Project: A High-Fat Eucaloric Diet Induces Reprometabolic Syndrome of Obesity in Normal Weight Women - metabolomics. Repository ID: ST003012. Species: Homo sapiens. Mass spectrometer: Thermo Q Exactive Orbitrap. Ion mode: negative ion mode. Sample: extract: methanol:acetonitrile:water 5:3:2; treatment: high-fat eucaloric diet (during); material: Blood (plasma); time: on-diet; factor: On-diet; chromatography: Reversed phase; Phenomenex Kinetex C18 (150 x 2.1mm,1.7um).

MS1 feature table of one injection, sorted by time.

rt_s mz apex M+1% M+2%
31 719.093 1.2e5 - -
31 173.093 1.1e5 - -
31 115.063 7.9e4 - -
31 254.982 6.2e4 - -
31 486.060 4.2e5 38 -
31 88.039 3.9e5 - -
31 129.018 3.9e5 - -
31 130.032 3.5e5 - -
31 157.522 3.5e5 - -
31 100.039 3.3e5 - -
31 112.936 3.1e5 - -
31 327.015 3.1e5 - -
31 247.094 2.8e5 - -
31 268.055 2.6e5 - -
31 102.018 2.5e5 - -
31 444.970 2.5e5 - -
31 353.997 2.4e5 - -
31 167.009 1.9e5 - -
31 171.076 1.8e5 - -
31 605.144 1.7e5 - -
31 563.116 1.6e5 - -
31 283.026 1.6e5 - -
31 228.990 1.5e5 - -
31 495.549 1.5e5 100 -
31 345.025 1.4e5 - -
31 298.012 1.1e5 - -
31 112.039 9.9e4 - -
31 323.001 9.8e4 - -
31 98.963 9.3e4 - -
31 969.131 9.2e4 - -
31 362.999 7.4e4 - -
31 194.927 4.1e5 - -
31 173.056 3.8e5 - -
31 330.095 3.2e5 - -
31 757.041 2.9e5 - -
31 354.994 2.9e5 36 -
31 105.018 2.8e5 - -
31 231.062 2.7e5 - -
31 402.954 2.2e5 - -
31 775.014 1.7e5 - -
31 177.992 1.6e5 - -
31 209.030 1.6e5 - -
31 675.037 1.6e5 - -
31 321.042 1.5e5 - -
31 148.051 1.5e5 - -
31 316.993 1.3e5 - -
31 263.010 1.3e5 - -
31 506.032 1.2e5 - -
31 169.061 1.2e5 - -
31 206.860 1.1e5 - -
31 126.030 1.1e5 - -
31 163.024 9.5e4 - -
32 378.019 2.9e5 - -
32 273.073 1.4e5 - -
32 144.029 1.3e5 - -
32 351.977 1.1e5 - -
32 161.011 1.1e5 - -
32 229.083 7.3e4 - -
32 170.832 2.7e5 - -
32 411.031 2.3e5 - -
32 446.977 1.5e5 - -
32 772.009 1.2e5 - -
32 99.990 1.0e5 - -
32 93.008 8.2e4 - -
32 66.008 7.7e4 - -
32 727.979 7.7e4 - -
32 148.863 2.9e5 - -
32 176.935 1.5e5 - -
32 106.013 7.8e4 - -
33 168.835 1.5e5 - -
33 206.869 3.7e5 - -
33 444.981 3.5e5 - -
33 674.033 3.4e5 - -
33 194.946 2.4e5 - -
33 340.000 2.4e5 20 -
33 208.867 2.0e5 - -
33 159.844 1.8e5 - -
33 149.011 1.3e5 - -
33 445.979 9.8e4 - -
33 386.990 8.8e4 - -
33 176.022 6.0e4 - -
33 386.977 5.8e4 - -
33 351.013 4.0e5 - -
33 82.970 3.7e5 - -
33 274.105 3.4e5 - -
33 85.999 3.3e5 - -
33 111.019 3.0e5 - -
33 355.985 2.7e5 - -
33 174.946 2.1e5 - -
33 464.986 2.0e5 - -
33 147.029 1.9e5 - -
33 409.986 1.9e5 - -
33 460.993 1.8e5 - -
33 463.988 1.8e5 - -
33 152.046 1.7e5 - -
33 368.985 1.7e5 - -
33 327.486 1.6e5 - -
33 227.984 1.5e5 - -
33 305.977 1.5e5 - -
33 91.965 1.4e5 - -
33 383.485 1.3e5 - -
33 382.485 1.3e5 - -
33 417.946 1.3e5 - -
33 375.985 1.3e5 - -
33 517.990 1.2e5 - -
33 208.934 1.2e5 - -
33 252.974 1.2e5 - -
33 407.990 1.1e5 - -
33 98.973 1.1e5 - -
33 408.988 1.1e5 - -
33 441.972 1.1e5 - -
33 447.983 1.0e5 - -
33 156.983 9.4e4 - -
33 110.916 9.2e4 - -
33 487.976 8.9e4 - -
33 196.894 8.6e4 - -
33 437.486 8.5e4 - -
33 726.973 8.5e4 - -
33 276.480 8.2e4 - -
33 367.005 8.1e4 - -
33 245.043 8.1e4 - -
33 405.992 7.8e4 - -
33 513.996 6.9e4 - -
33 170.056 6.3e4 - -
33 168.040 4.8e4 - -
34 329.483 3.7e5 - -
34 123.948 3.6e5 - -
34 246.982 3.6e5 - -
34 356.983 3.5e5 - -
34 250.976 3.5e5 - -
34 300.005 3.3e5 - -
34 354.986 3.3e5 - -
34 377.956 3.3e5 - -
34 161.841 2.2e5 - -
34 106.921 1.8e5 - -
34 185.950 1.8e5 - -
34 129.029 1.7e5 - -
34 432.976 1.7e5 - -
34 256.016 1.7e5 - -
34 149.044 1.6e5 - -
34 331.481 1.5e5 - -
34 415.948 1.4e5 - -
34 411.984 1.4e5 - -
34 515.993 1.3e5 - -
34 200.973 1.2e5 - -
34 124.990 1.1e5 - -
34 172.027 1.1e5 - -
34 180.859 1.0e5 - -
34 488.493 9.0e4 - -
34 190.038 8.6e4 - -
34 421.481 7.5e4 - -
34 222.010 6.9e4 - -
34 489.491 6.4e4 - -
34 466.984 5.9e4 - -
34 78.917 3.9e5 - -
34 125.945 3.3e5 - -
34 342.987 3.0e5 - -
34 328.485 3.0e5 - -
34 199.969 2.9e5 - -
34 330.482 2.6e5 - -
34 74.939 1.8e5 - -
34 164.835 1.8e5 - -
34 226.976 1.7e5 - -
34 357.982 1.3e5 - -
34 224.007 1.0e5 - -
34 174.051 7.4e4 - -
34 381.487 7.0e4 - -
34 299.986 2.8e5 - -
34 462.990 2.7e5 - -
34 108.918 2.3e5 - -
34 201.802 1.6e5 - -
34 193.035 1.4e5 - -
34 358.980 1.3e5 - -
34 190.892 1.0e5 - -
34 189.040 9.4e4 - -
34 490.490 8.7e4 - -
34 192.889 8.5e4 - -
34 140.009 8.4e4 - -
34 436.488 8.0e4 - -
34 177.859 7.6e4 - -
34 435.490 7.2e4 - -
34 179.860 7.1e4 - -
34 284.993 7.0e4 - -
34 693.005 6.4e4 - -
34 330.015 5.5e4 - -
34 226.004 4.8e4 - -
35 128.891 4.3e5 13 -
35 154.927 4.2e5 - -
35 195.050 2.8e5 - -
35 286.026 2.7e5 - -
35 724.975 2.5e5 23 -
35 182.031 2.3e5 - -
35 160.061 2.0e5 - -
35 151.873 1.9e5 - -
35 167.996 1.8e5 - -
35 156.924 1.8e5 - -
35 349.006 1.7e5 - -
35 463.954 1.5e5 - -
35 369.983 1.5e5 - -
35 165.040 1.4e5 - -
